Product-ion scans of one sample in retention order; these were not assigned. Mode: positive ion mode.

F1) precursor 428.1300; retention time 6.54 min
50-100% | 271.0716
15-50% | 105.0323,149.0603,263.0441
4-15% | 163.0266,181.0377,215.0239,245.0295,285.0646,289.0611

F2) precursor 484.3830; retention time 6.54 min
50-100% | 105.0332,149.0590,459.1257
15-50% | 326.1080,329.0856,355.0982,461.1303
4-15% | 339.2377,356.0995,460.1307

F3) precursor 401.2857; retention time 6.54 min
50-100% | 401.2862
15-50% | 149.0591,215.0208
4-15% | 105.0329,160.9891,179.0069,197.0105,233.0281
0-4% | 151.0702,373.2328

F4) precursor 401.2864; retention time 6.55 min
50-100% | 401.2845
4-15% | 105.0348,149.0594,160.9877,215.0227
0-4% | 137.0589,161.0612,197.0112,243.0669,373.2235

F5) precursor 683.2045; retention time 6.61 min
50-100% | 233.0783,337.1054,353.1003,365.1339,387.0713
15-50% | 245.1840,337.2379,338.1044,366.1366,369.0655

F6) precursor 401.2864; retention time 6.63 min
50-100% | 401.2863
4-15% | 105.0334,147.0431,213.0398,215.0234,219.0592,345.1404,355.0943
0-4% | 127.0764,255.1100

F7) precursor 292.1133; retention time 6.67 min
50-100% | 149.0905,151.1104,179.0003,192.9999,231.0608,249.0570
15-50% | 105.0296,199.0471,267.0713,285.0630

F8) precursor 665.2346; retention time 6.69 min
50-100% | 337.1036,351.1188
15-50% | 352.1221
4-15% | 338.1072
0-4% | 353.1249

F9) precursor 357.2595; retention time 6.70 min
50-100% | 357.2555
15-50% | 105.0321,205.0173,215.0260
4-15% | 95.0465,147.0452,149.0638,161.0970,182.0712,228.1286

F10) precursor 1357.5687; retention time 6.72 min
50-100% | 1357.5691
15-50% | 337.1005
4-15% | 351.1208,352.1219,379.1313,379.3575,955.6776,1134.0306,1352.6061,1353.6340

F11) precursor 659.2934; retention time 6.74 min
50-100% | 345.1783
15-50% | 337.1045
4-15% | 149.0583,163.0749,289.1168,346.1822,351.1197
0-4% | 323.2006

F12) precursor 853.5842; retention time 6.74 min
50-100% | 853.5855
4-15% | 176.1359,221.1501,261.1098,292.2155,351.1193
0-4% | 398.1692,429.1965,467.1888,527.2439

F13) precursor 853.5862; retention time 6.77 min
50-100% | 853.5823
4-15% | 133.0877,173.0725,178.1165,247.2067,291.2347,337.1046,341.1884,351.6786,807.9979

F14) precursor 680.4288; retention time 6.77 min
50-100% | 351.1183
15-50% | 133.0850,177.1122,221.1361,247.2027,291.2274,337.1022,352.1237,365.1360
4-15% | 451.2292

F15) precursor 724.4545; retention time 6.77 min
50-100% | 133.0846,177.1121,409.1273
15-50% | 247.2035,291.2344,337.1019,351.1177,407.1429,721.4708,722.4730

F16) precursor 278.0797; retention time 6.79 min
50-100% | 215.0209
15-50% | 105.0331,145.0170,149.0572,160.9921,163.0301,179.0011,181.0374,197.0108,224.1249

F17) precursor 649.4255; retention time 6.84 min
50-100% | 337.1031
15-50% | 338.1072
4-15% | 133.0852,177.1111,221.1391,247.2048,291.2311
0-4% | 166.0891,365.1332,495.2560

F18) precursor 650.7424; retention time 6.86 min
50-100% | 337.1031
15-50% | 338.1057
4-15% | 133.0859,177.1119,247.2022,365.1346
0-4% | 221.1363,291.2289,366.1346,451.2304

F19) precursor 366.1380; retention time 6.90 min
50-100% | 105.0325,366.1366
15-50% | 163.0745,215.0185
4-15% | 79.0522,94.0367,165.9851,233.0655,277.0961,325.1892

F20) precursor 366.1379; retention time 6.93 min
50-100% | 105.0330,366.1359
15-50% | 163.0749,220.1205
4-15% | 106.0359,123.0762,201.0036,219.0162,252.9259,277.0963

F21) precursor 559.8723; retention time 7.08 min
50-100% | 133.0853,247.2039,291.2298,386.0969
15-50% | 89.0615,121.0653,163.0766,165.0898,177.1097,209.1160

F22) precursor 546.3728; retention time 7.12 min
50-100% | 149.0597,163.0746,351.1428
15-50% | 133.0865,165.0921,177.1120,193.0840,247.2041,291.2288,292.2379

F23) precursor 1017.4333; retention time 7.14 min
50-100% | 675.2844
15-50% | 676.2883
4-15% | 677.2878,693.2946,694.2964
0-4% | 678.3044,679.3480

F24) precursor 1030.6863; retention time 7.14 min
50-100% | 691.3143,1030.6862
15-50% | 133.0845,175.0953,177.1127,291.2293,365.1339,692.3143
4-15% | 709.3135,1014.6680

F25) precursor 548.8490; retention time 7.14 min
50-100% | 149.0586,163.0745
15-50% | 133.0854,164.0770,177.1115,193.0830,247.2057,291.2296,351.1418
4-15% | 150.0638

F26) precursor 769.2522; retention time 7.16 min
50-100% | 427.1049,445.1164
15-50% | 428.1103
4-15% | 163.0758,365.1343,399.1098,429.1105,446.1193
0-4% | 184.0730,323.0785

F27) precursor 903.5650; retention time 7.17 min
50-100% | 903.5622
4-15% | 899.6108
0-4% | 133.0849,163.0752,274.2270,292.2321,882.5944,883.5855,900.6093,901.5923

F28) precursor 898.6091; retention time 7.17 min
50-100% | 898.6067
15-50% | 133.0864,175.0945,177.1125,247.2068,291.2304,881.5818
4-15% | 89.0607,131.0691,882.5936

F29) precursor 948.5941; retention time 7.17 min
50-100% | 948.5947
4-15% | 163.0784,365.1310,944.6476
0-4% | 177.1100,245.1472,589.4066,945.3794,945.5700,945.6164

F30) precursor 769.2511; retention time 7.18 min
50-100% | 427.1054
15-50% | 428.1086,445.1160
4-15% | 184.0701,365.1374,399.1107,429.1061,446.1181
0-4% | 163.0762,323.0752

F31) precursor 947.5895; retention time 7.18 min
50-100% | 947.5916
4-15% | 133.0822,943.6340,944.6429
0-4% | 177.1101,219.1214,221.1332,365.1368,409.3482,942.6353

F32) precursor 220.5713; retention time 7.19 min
50-100% | 105.0330,197.0111,215.0225
15-50% | 160.9909,179.0020
4-15% | 106.0364,184.0057,202.0113,216.0253,219.0113

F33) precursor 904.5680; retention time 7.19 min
50-100% | 904.5645
4-15% | 133.0818,365.1382,632.2692
0-4% | 106.0760,163.0760,291.2304,572.2428,662.2765,901.5507

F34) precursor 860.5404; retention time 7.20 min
50-100% | 860.5419
4-15% | 365.1319
0-4% | 133.0862,311.6776,366.1422,515.1699,523.2577,529.2337,857.5363,858.4993

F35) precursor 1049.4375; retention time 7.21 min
50-100% | 707.2908
15-50% | 708.2958
4-15% | 709.2967,725.2951,726.3033
0-4% | 705.4210,707.5154,710.2867,727.3094

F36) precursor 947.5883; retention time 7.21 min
50-100% | 947.5896
4-15% | 133.0827,177.1077,193.1036,365.1336,504.2254,651.3123,675.2707,943.6442,944.6226

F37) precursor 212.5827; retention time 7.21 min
50-100% | 105.0336,199.0437
15-50% | 181.0351
4-15% | 106.0363,119.0351,145.0109,173.0197,200.0482,201.0422,203.0554

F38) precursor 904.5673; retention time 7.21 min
50-100% | 904.5679
4-15% | 365.1311,434.1685,632.7685,662.2750,693.2973,900.6094,902.3673
0-4% | 512.2241,755.3058

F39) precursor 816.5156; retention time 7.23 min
50-100% | 816.5165
0-4% | 89.0628,133.0868,184.0723,292.2348,311.2033,365.1325,477.2457,497.0751,654.5928

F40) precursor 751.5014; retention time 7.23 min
50-100% | 409.1601,411.1277,751.5125
15-50% | 133.0854,177.1107,291.2304,365.1325,410.1653,412.1312,749.5041

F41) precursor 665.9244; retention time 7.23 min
50-100% | 365.1337
15-50% | 366.1381,663.3696,664.3754
4-15% | 133.0872,177.1114,367.1400,645.3615,646.3651
0-4% | 261.2153

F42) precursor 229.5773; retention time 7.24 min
50-100% | 215.0213
15-50% | 105.0327,179.0006,197.0117
4-15% | 148.0876,160.9891,184.0057,202.0135,211.0262,216.0250

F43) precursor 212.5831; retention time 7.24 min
50-100% | 199.0439
15-50% | 105.0345,106.0386,181.0355,200.0534
4-15% | 163.0211,165.0197,182.0345,183.0309,201.0438

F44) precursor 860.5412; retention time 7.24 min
50-100% | 860.5449
4-15% | 133.0836,366.1365,480.2129,492.2262,515.1607,515.3546,523.7157,856.5762,857.5511

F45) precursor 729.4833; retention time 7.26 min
50-100% | 727.4585
4-15% | 133.0832,177.1122
0-4% | 365.1391

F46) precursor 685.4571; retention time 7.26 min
50-100% | 683.4316
15-50% | 341.2650
4-15% | 133.0855,177.1104,261.2200,305.2497,342.2661,343.2221,365.1347,366.1378

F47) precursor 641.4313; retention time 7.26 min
50-100% | 365.1343,639.4072
15-50% | 133.0839,366.1378
4-15% | 89.0576,177.1107,261.2186,305.2446,343.2163,639.3015

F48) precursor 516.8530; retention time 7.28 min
50-100% | 133.0843,177.1121
15-50% | 121.0659,221.1376,247.2083,283.1710,310.1126,365.1365,370.1186,514.3134

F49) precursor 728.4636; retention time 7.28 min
50-100% | 728.4650
4-15% | 177.1109,365.1353,366.1392,367.1431
0-4% | 133.0869,261.2229,382.1133,383.1150,726.3369

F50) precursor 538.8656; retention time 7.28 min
50-100% | 133.0854,177.1106,221.1367,241.2142,536.3217
15-50% | 163.0759,188.1016,239.1467,362.1246,365.1375

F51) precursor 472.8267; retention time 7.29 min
50-100% | 133.0842,471.1400
15-50% | 134.0918,163.0756,177.1187,261.1041,365.1432,435.0798,471.2325,471.2737

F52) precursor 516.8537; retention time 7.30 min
50-100% | 133.0869,177.1118
15-50% | 89.0600,221.1375,265.1607,283.1766,333.1877,375.2007,515.2860
4-15% | 514.3201

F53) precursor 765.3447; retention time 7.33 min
50-100% | 365.1343
15-50% | 366.1386,423.1981
4-15% | 424.2016
0-4% | 367.1396

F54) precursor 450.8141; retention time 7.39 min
50-100% | 133.0865,149.0587,177.1120
15-50% | 89.0599,178.1153,221.1401,233.0780,241.2140,333.1834
4-15% | 437.2333

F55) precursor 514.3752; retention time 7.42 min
50-100% | 133.0842,177.1123
15-50% | 89.0583,131.0719,183.2102,221.1362,283.1739,309.1910,333.1873,377.2086

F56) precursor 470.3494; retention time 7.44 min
50-100% | 133.0850,177.1108
15-50% | 89.0584,221.1358,283.1717
4-15% | 124.0791,134.0882,239.1493,265.1608,289.1609

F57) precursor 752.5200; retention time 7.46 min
50-100% | 752.5190
0-4% | 133.0838,175.0767,748.5577

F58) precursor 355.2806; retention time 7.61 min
50-100% | 355.2781
4-15% | 105.0325,121.0333,153.0206,191.0735,224.1041,275.2122,305.1437,335.2029,353.2613

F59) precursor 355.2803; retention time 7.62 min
50-100% | 355.2817
4-15% | 104.0634,105.0321,116.9857,147.0492,161.0975,191.0782,225.1297,246.1573,270.1138

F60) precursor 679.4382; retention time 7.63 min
50-100% | 679.4377
15-50% | 337.1050,365.1356
4-15% | 366.1376,677.4446
0-4% | 184.0740,338.1122,385.1782,619.4457,635.4142

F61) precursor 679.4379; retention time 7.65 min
50-100% | 679.4390
15-50% | 337.1015,365.1342,677.4482
4-15% | 338.1084,366.1400
0-4% | 355.2259,373.2320,635.3989,636.4212

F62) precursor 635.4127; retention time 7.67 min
50-100% | 635.4115
15-50% | 633.4207
4-15% | 337.1028,591.3773
0-4% | 133.0861,355.2760,365.1361,406.7602,575.3891,632.4242

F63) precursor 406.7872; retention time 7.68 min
50-100% | 89.0615,133.0883,222.1567,289.1569,315.1639,346.1981
15-50% | 193.1286,357.2515,361.2770,371.2547

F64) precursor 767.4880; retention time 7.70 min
50-100% | 767.4937
15-50% | 765.5258
4-15% | 184.0740,185.0753,723.4717
0-4% | 184.0537,366.1480,764.5161,765.4329,765.6884

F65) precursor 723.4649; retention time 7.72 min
50-100% | 723.4645
15-50% | 721.5023
0-4% | 165.1635,177.1144,184.0736,191.0679,286.1614,305.0839,365.1290,720.4800

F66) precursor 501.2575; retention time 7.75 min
50-100% | 215.0432,501.2546
15-50% | 343.1246,371.1207,443.3359,445.1917,499.3642
4-15% | 345.1413,389.1262,446.1979

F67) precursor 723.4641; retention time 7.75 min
50-100% | 723.4636
15-50% | 721.4979
4-15% | 184.0760,325.1999,355.2843,425.2183,679.4275
0-4% | 121.0702,544.4158,720.4297

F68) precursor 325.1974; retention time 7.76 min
50-100% | 186.2202,325.1955
15-50% | 184.2059
4-15% | 107.0481,146.9964,154.9651,173.9799,187.2193,237.0604,269.1315

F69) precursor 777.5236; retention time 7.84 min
50-100% | 355.2794,445.2302
15-50% | 356.2841,446.2345
4-15% | 389.1678
0-4% | 447.2373

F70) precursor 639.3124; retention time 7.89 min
50-100% | 325.1963,337.1023
4-15% | 269.1367,326.1985,327.2031,338.1038,343.2196,355.2129,636.4128,637.4257

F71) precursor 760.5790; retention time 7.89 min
50-100% | 445.2307
15-50% | 184.0727,446.2352
4-15% | 133.0865,389.1679,461.2277,760.5729
0-4% | 185.0797,447.2348,757.4057

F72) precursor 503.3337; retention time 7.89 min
50-100% | 501.3409,501.3761,503.3334
4-15% | 95.0835,274.1781,325.1993,459.3013
0-4% | 235.9706,351.0776,445.2433

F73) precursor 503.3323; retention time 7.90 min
50-100% | 501.3683,503.3337
4-15% | 149.0596,289.0874,315.0936,443.3336,459.2941,485.3257,486.3291,501.2734

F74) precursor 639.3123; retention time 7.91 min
50-100% | 325.1964,337.1037
4-15% | 326.1968,337.2104,338.1053,636.4182,637.4017
0-4% | 217.1052,269.1404,339.1153

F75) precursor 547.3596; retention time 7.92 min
50-100% | 545.4011
15-50% | 547.3668
4-15% | 175.0403,261.1057,311.2569,337.0998,487.3575,503.3205
0-4% | 124.0850,319.1450

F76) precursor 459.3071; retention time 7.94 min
50-100% | 457.3114,457.3458
4-15% | 95.0852,109.1053,239.1829,284.3128,340.2856,399.3108,441.3150,442.3205

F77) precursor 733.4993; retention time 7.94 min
50-100% | 445.2299
15-50% | 184.0734,446.2339
4-15% | 730.4677,731.4811
0-4% | 315.1002,355.2862,389.1675,550.3885,718.3994

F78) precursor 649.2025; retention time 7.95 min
50-100% | 527.1663,649.2058
15-50% | 149.0592,337.1030,528.1621,647.4211
4-15% | 105.0358,163.0752,338.1051,355.2806

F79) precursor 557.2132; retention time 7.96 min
50-100% | 557.2123
15-50% | 435.1730
4-15% | 554.3612
0-4% | 113.0549,145.1027,180.9837,437.2119,541.3460,554.8809,555.3929

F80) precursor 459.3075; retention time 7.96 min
50-100% | 457.3476
15-50% | 459.3080
4-15% | 105.0341,129.0677,203.1005,257.1790,354.2085,389.2511,399.3000,415.2751

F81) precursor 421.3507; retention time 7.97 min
50-100% | 152.9954,180.9891
15-50% | 134.9844,162.9767
4-15% | 105.0760,195.1277
0-4% | 165.9835,237.0939,279.1742,311.1127

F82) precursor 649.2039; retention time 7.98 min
50-100% | 649.2023
15-50% | 149.0598
4-15% | 337.1043,527.1633,647.4164
0-4% | 105.0345,150.0639,338.1084,365.1334,528.1717

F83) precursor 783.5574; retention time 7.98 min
50-100% | 355.2801
15-50% | 356.2850,451.2646
4-15% | 184.0714,452.2701
0-4% | 357.2872,445.2311

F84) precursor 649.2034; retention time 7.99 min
50-100% | 649.2017
15-50% | 149.0595
4-15% | 105.0331,337.1028,527.1638
0-4% | 147.0454,150.0626,338.1050,528.1718,647.4160

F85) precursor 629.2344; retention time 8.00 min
50-100% | 629.2357
15-50% | 149.0599,261.1089,325.1984,409.1240
4-15% | 133.0879,326.2047,337.1041,410.1318,507.2009

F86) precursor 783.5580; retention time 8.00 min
50-100% | 355.2804
15-50% | 356.2842,451.2654
4-15% | 184.0727,452.2679,497.2673
0-4% | 357.2844,781.5038

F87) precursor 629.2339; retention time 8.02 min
50-100% | 629.2343
15-50% | 261.1094,325.1971,409.1235
4-15% | 133.0853,149.0597,326.1995,337.1056,410.1284,507.1993

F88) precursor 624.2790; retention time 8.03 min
50-100% | 163.0751
15-50% | 105.0333,325.1961,337.1016
4-15% | 149.0576,164.0784,311.2557,338.1082,621.4465
0-4% | 133.0839

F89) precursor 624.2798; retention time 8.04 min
50-100% | 163.0750
15-50% | 105.0334,325.1965,337.1049
4-15% | 133.0873,164.0774,311.2585,338.1081
0-4% | 411.3518,429.3698

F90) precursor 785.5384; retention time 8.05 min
50-100% | 497.2691
15-50% | 184.0722,355.2798,498.2750
4-15% | 445.2307,451.2677,499.3000
0-4% | 177.0975,356.2879,453.2437

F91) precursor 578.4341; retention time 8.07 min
50-100% | 397.3440,575.4109,576.4177
15-50% | 175.1345,233.1709,398.3474
4-15% | 117.0916,325.2014,415.3589,447.2914

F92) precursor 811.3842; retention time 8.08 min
50-100% | 184.0709,497.2701,498.2722
15-50% | 355.2771,809.5683
4-15% | 206.1052,221.1344,337.1010,395.3683,809.4815

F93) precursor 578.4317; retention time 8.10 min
50-100% | 397.3461,575.4117,576.4140
15-50% | 117.0904,175.1314,337.1020,398.3489
4-15% | 261.1123,291.2130,365.1364

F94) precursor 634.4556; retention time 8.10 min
50-100% | 634.4553
15-50% | 631.2365,631.4145,632.4291
4-15% | 337.1053,365.1324,410.1363,411.1340,631.3322,632.2422

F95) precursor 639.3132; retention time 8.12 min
50-100% | 325.1966,337.1035
15-50% | 326.2009,338.1107
4-15% | 95.0836,269.1311,339.2083,355.2803,637.3185,637.4315

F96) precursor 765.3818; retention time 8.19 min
50-100% | 451.2632
15-50% | 337.1033,452.2700
4-15% | 184.0727,453.2740
0-4% | 133.0836,338.1046,451.3317

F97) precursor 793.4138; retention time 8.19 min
50-100% | 365.1343,451.2635
15-50% | 452.2688
4-15% | 149.0620,184.0717,366.1387,369.2958,453.2717
0-4% | 479.2560,775.5244

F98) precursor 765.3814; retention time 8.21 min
50-100% | 451.2643
15-50% | 337.1030,452.2684
4-15% | 184.0719,338.1037,453.2692
0-4% | 133.0860,762.4445,762.9621,763.4810

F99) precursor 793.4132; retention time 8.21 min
50-100% | 365.1345,451.2643
15-50% | 366.1388,452.2676
4-15% | 133.0827,149.0594,184.0711,337.1011,369.2967
0-4% | 177.1116

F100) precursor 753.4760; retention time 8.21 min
50-100% | 325.1985,451.2643
15-50% | 452.2630
4-15% | 169.1237,325.2746,326.2027,453.2681,751.4237,751.5293,751.9397

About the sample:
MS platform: maXis
Study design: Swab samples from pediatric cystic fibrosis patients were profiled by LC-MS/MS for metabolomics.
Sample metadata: run type: blank; method: maXis LC-MS/MS
Study: Pediatric CF samples
